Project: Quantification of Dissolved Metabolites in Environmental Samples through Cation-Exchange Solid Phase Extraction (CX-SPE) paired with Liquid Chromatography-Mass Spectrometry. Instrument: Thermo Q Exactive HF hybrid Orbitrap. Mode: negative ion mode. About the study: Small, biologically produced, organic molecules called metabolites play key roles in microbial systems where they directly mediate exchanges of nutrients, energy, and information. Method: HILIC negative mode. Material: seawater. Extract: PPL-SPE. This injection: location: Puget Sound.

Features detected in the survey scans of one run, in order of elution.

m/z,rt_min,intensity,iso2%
227.032,20.90,5.6e4,-
215.057,20.92,5.9e4,-
164.082,20.96,1.6e5,-
61.115,20.96,1.5e5,-
172.070,20.96,7.2e4,-
142.061,20.96,6.7e4,-
82.960,20.96,6.2e4,-
112.003,20.96,5.7e4,-
192.089,20.96,5.6e4,-
285.111,20.96,5.5e4,-
251.105,20.96,4.6e4,-
114.019,20.98,2.4e5,-
92.049,20.98,2.3e5,-
141.000,20.98,1.5e5,-
80.916,20.98,1.3e5,-
128.034,20.98,9.9e4,-
230.068,20.98,9.1e4,-
239.105,20.98,7.8e4,-
157.011,20.98,6.5e4,-
122.024,20.98,5.8e4,-
64.005,20.98,4.7e4,-
268.925,20.98,4.5e4,-
138.030,21.00,2.1e5,-
151.062,21.00,1.4e5,-
182.057,21.00,9.1e4,-
108.032,21.00,7.2e4,-
119.048,21.00,6.7e4,-
96.019,21.00,5.9e4,-
61.017,21.01,2.5e5,-
228.932,21.01,2.0e5,-
168.077,21.01,9.2e4,-
211.912,21.01,6.7e4,-
212.236,21.01,5.0e4,-
122.967,21.03,2.5e5,-
61.017,21.03,1.8e5,-
354.879,21.03,7.5e4,-
177.078,21.04,3.5e5,-
133.040,21.04,3.4e5,-
161.046,21.04,3.2e5,-
172.062,21.04,2.9e5,-
110.043,21.04,2.2e5,-
201.078,21.04,2.2e5,-
117.020,21.04,2.0e5,-
174.067,21.04,2.0e5,-
176.046,21.04,1.8e5,-
165.077,21.04,1.6e5,-
133.059,21.04,1.6e5,-
119.060,21.04,1.5e5,-
203.093,21.04,1.5e5,-
147.030,21.04,1.5e5,-
232.084,21.04,1.4e5,-
196.062,21.04,1.4e5,-
200.094,21.04,1.3e5,-
115.029,21.04,1.3e5,-
203.057,21.04,1.2e5,-
132.019,21.04,1.2e5,-
169.051,21.04,1.2e5,-
185.046,21.04,1.2e5,-
243.100,21.04,1.1e5,-
241.084,21.04,1.1e5,-
176.057,21.04,1.1e5,-
117.045,21.04,1.1e5,-
165.041,21.04,1.1e5,-
219.088,21.04,1.0e5,-
147.056,21.04,9.8e4,-
149.054,21.04,9.6e4,-
211.074,21.04,9.5e4,-
218.068,21.04,9.1e4,-
255.100,21.04,8.9e4,-
137.054,21.04,8.8e4,-
94.040,21.04,8.6e4,-
95.060,21.04,8.2e4,-
215.094,21.04,7.8e4,-
182.047,21.04,7.8e4,-
227.105,21.04,6.9e4,-
253.085,21.04,6.7e4,-
119.035,21.04,6.7e4,-
109.003,21.04,6.4e4,-
92.013,21.04,6.1e4,-
231.089,21.04,5.8e4,-
129.045,21.04,5.4e4,-
125.054,21.04,5.3e4,-
201.089,21.04,5.2e4,-
223.073,21.04,4.8e4,-
222.078,21.04,4.8e4,-
187.098,21.04,4.7e4,-
271.095,21.04,4.6e4,-
160.087,21.04,4.3e4,-
208.934,21.04,4.3e4,-
144.056,21.06,3.1e5,-
146.035,21.06,3.0e5,-
198.078,21.06,2.2e5,-
173.083,21.06,2.1e5,-
76.003,21.06,1.8e5,-
134.071,21.06,1.7e5,-
184.062,21.06,1.7e5,-
108.039,21.06,1.6e5,-
210.078,21.06,1.6e5,-
160.062,21.06,1.4e5,-
225.089,21.06,1.4e5,-
154.061,21.06,1.3e5,-
204.089,21.06,1.3e5,-
177.041,21.06,1.2e5,-
79.029,21.06,1.1e5,-
162.078,21.06,9.8e4,-
143.035,21.06,9.6e4,-
122.987,21.06,9.4e4,-
220.084,21.06,8.5e4,-
181.073,21.06,8.0e4,-
153.030,21.06,7.8e4,-
170.046,21.06,7.7e4,-
237.089,21.06,7.7e4,-
146.046,21.06,7.1e4,-
206.068,21.06,6.7e4,-
93.019,21.06,6.5e4,-
127.014,21.06,6.3e4,-
259.095,21.06,6.2e4,-
209.068,21.06,5.1e4,-
152.082,21.06,5.0e4,-
282.111,21.06,4.8e4,-
123.019,21.08,2.4e5,-
135.055,21.08,2.3e5,-
199.062,21.08,1.3e5,-
72.008,21.08,1.2e5,-
99.055,21.08,1.2e5,-
180.077,21.08,1.2e5,-
87.019,21.08,1.1e5,-
141.066,21.08,8.2e4,-
242.105,21.08,8.1e4,-
218.105,21.08,6.4e4,-
215.068,21.08,5.5e4,-
68.024,21.08,5.3e4,-
103.029,21.08,4.5e4,-
235.084,21.08,4.3e4,-
93.033,21.09,2.0e5,-
185.083,21.09,1.7e5,-
174.078,21.09,1.2e5,-
229.084,21.09,8.9e4,-
176.065,21.09,6.9e4,-
212.131,21.09,6.7e4,-
149.071,21.09,5.8e4,-
273.111,21.09,5.1e4,-
189.089,21.09,4.8e4,-
174.030,21.09,4.7e4,-
176.094,21.09,4.5e4,-
101.060,21.11,1.3e5,-
227.057,21.11,8.4e4,-
198.954,21.11,4.4e4,-
91.021,21.12,9.6e4,-
61.027,21.12,8.4e4,-
212.877,21.12,4.4e4,-
112.998,21.14,8.2e4,-
188.939,21.16,1.3e5,-
93.019,21.16,5.7e4,-
126.066,21.16,5.1e4,-
120.019,21.17,2.1e5,-
135.030,21.17,1.5e5,-
161.083,21.17,1.5e5,-
183.067,21.17,1.4e5,-
100.003,21.17,1.1e5,-
212.017,21.17,7.1e4,-
89.023,21.17,6.5e4,-
293.176,21.17,5.9e4,-
269.116,21.17,5.9e4,-
139.062,21.17,5.5e4,-
187.081,21.17,4.6e4,-
94.029,21.19,2.3e5,-
85.040,21.19,1.8e5,-
135.019,21.19,1.1e5,-
226.073,21.19,1.1e5,-
217.073,21.19,1.0e5,-
122.054,21.19,6.8e4,-
251.105,21.19,6.6e4,-
124.039,21.19,5.9e4,-
134.054,21.19,5.8e4,-
96.032,21.19,5.7e4,-
145.040,21.19,5.5e4,-
187.073,21.19,5.3e4,-
207.052,21.19,5.0e4,-
134.024,21.19,4.7e4,-
96.976,21.20,2.9e5,-
191.093,21.20,1.4e5,-
101.023,21.20,1.1e5,-
121.028,21.20,1.0e5,-
155.959,21.20,4.6e4,-
146.054,21.22,1.2e5,-
115.014,21.22,1.1e5,-
112.051,21.22,7.9e4,-
84.044,21.22,7.2e4,-
212.133,21.22,7.1e4,-
143.070,21.22,5.3e4,-
102.019,21.22,5.2e4,-
100.039,21.24,2.0e5,-
179.057,21.24,1.7e5,-
141.000,21.24,1.4e5,-
112.039,21.24,1.2e5,-
164.057,21.24,7.1e4,-
153.066,21.24,6.6e4,-
126.019,21.24,6.0e4,-
149.082,21.24,5.2e4,-
167.046,21.24,5.2e4,-
101.035,21.25,1.0e5,-
151.070,21.25,5.5e4,-
139.050,21.27,2.2e5,-
84.019,21.27,2.0e5,-
155.045,21.27,8.8e4,-
240.089,21.27,7.5e4,-
224.094,21.27,6.7e4,-
227.031,21.27,6.3e4,-
137.071,21.27,6.2e4,-
83.032,21.27,5.5e4,-
149.071,21.27,4.5e4,-
230.105,21.28,9.9e4,-
96.044,21.28,6.8e4,-
124.059,21.28,5.4e4,-
197.083,21.30,5.7e4,-
158.055,21.30,5.6e4,-
75.993,21.30,5.0e4,-
256.084,21.30,4.4e4,-
115.075,21.32,1.3e5,-
61.011,21.32,5.8e4,-
120.032,21.32,4.7e4,-
195.052,21.32,4.7e4,-
346.872,21.33,4.3e4,-
268.925,21.33,4.2e4,-
116.024,21.35,3.4e5,-
173.046,21.35,3.1e5,-
152.046,21.35,2.9e5,-
166.062,21.35,2.7e5,-
127.050,21.35,2.2e5,-
96.056,21.35,2.1e5,-
191.057,21.35,2.1e5,-
188.057,21.35,1.8e5,-
193.073,21.35,1.8e5,-
141.000,21.35,1.6e5,-
117.020,21.35,1.6e5,-
110.024,21.35,1.5e5,-
142.040,21.35,1.4e5,-
137.046,21.35,1.4e5,-
104.024,21.35,1.3e5,-
84.027,21.35,1.3e5,-
158.035,21.35,1.3e5,-
141.030,21.35,1.3e5,-
200.057,21.35,1.2e5,-
172.051,21.35,1.2e5,-
162.030,21.35,1.2e5,-
176.082,21.35,1.2e5,-
155.036,21.35,1.0e5,-
207.088,21.35,9.9e4,-
190.062,21.35,9.5e4,-
138.019,21.35,9.5e4,-
168.041,21.35,9.3e4,-
115.050,21.35,8.7e4,-
116.034,21.35,8.7e4,-
244.084,21.35,8.5e4,-
194.057,21.35,7.7e4,-
132.867,21.35,7.0e4,-
180.041,21.35,6.6e4,-
144.019,21.35,6.1e4,-
188.046,21.35,5.9e4,-
188.082,21.35,5.5e4,-
211.062,21.35,5.4e4,-
227.068,21.35,5.1e4,-
229.073,21.35,5.1e4,-
258.100,21.35,5.0e4,-
170.072,21.35,4.7e4,-
165.066,21.35,4.3e4,-
137.035,21.37,3.5e5,-
160.051,21.37,3.2e5,-
202.073,21.37,3.0e5,-
164.046,21.37,2.8e5,-
150.030,21.37,2.5e5,-
216.089,21.37,2.3e5,-
140.046,21.37,2.3e5,-
89.013,21.37,2.3e5,-
96.008,21.37,2.2e5,-
178.062,21.37,1.9e5,-
228.089,21.37,1.8e5,-
108.056,21.37,1.8e5,-
205.073,21.37,1.7e5,-
129.030,21.37,1.6e5,-
151.051,21.37,1.5e5,-
159.030,21.37,1.3e5,-
126.030,21.37,1.3e5,-
149.035,21.37,1.2e5,-
96.969,21.37,1.1e5,-
115.039,21.37,1.1e5,-
131.043,21.37,8.0e4,-
192.077,21.37,7.6e4,-
246.100,21.37,7.0e4,-
186.067,21.37,6.4e4,-
178.073,21.37,6.2e4,-
102.055,21.37,5.9e4,-
221.068,21.37,5.7e4,-
69.016,21.37,5.6e4,-
131.061,21.37,5.3e4,-
174.041,21.37,5.2e4,-
231.100,21.37,4.9e4,-
216.052,21.37,4.6e4,-
154.025,21.37,4.4e4,-
212.236,21.38,5.7e4,-
61.017,21.40,3.0e5,-
113.035,21.40,2.7e5,-
137.940,21.40,1.3e5,-
121.029,21.40,1.1e5,-
211.912,21.40,7.2e4,-
188.094,21.40,6.2e4,-
334.896,21.40,6.1e4,-
139.014,21.40,5.7e4,-
264.899,21.40,4.6e4,-
153.041,21.40,4.4e4,-
197.058,21.40,4.4e4,-
61.017,21.41,2.0e5,-
135.038,21.41,9.2e4,-
189.041,21.41,6.2e4,-
234.100,21.41,5.8e4,-
171.031,21.41,4.3e4,-
88.987,21.41,4.3e4,-
156.939,21.41,4.3e4,-
93.019,21.41,4.3e4,-
67.029,21.43,2.2e5,-
158.046,21.43,1.6e5,-
123.067,21.43,5.5e4,-
112.984,21.45,8.8e4,-
108.044,21.45,6.8e4,-
336.868,21.45,5.9e4,-
224.906,21.45,5.6e4,-
143.070,21.45,4.3e4,-
135.944,21.46,3.3e5,-
162.959,21.46,2.5e5,-
157.011,21.48,6.2e4,-
66.017,21.48,5.9e4,-
109.941,21.48,5.7e4,-
113.023,21.48,4.2e4,-
61.997,21.49,2.6e5,-
140.965,21.49,6.9e4,-
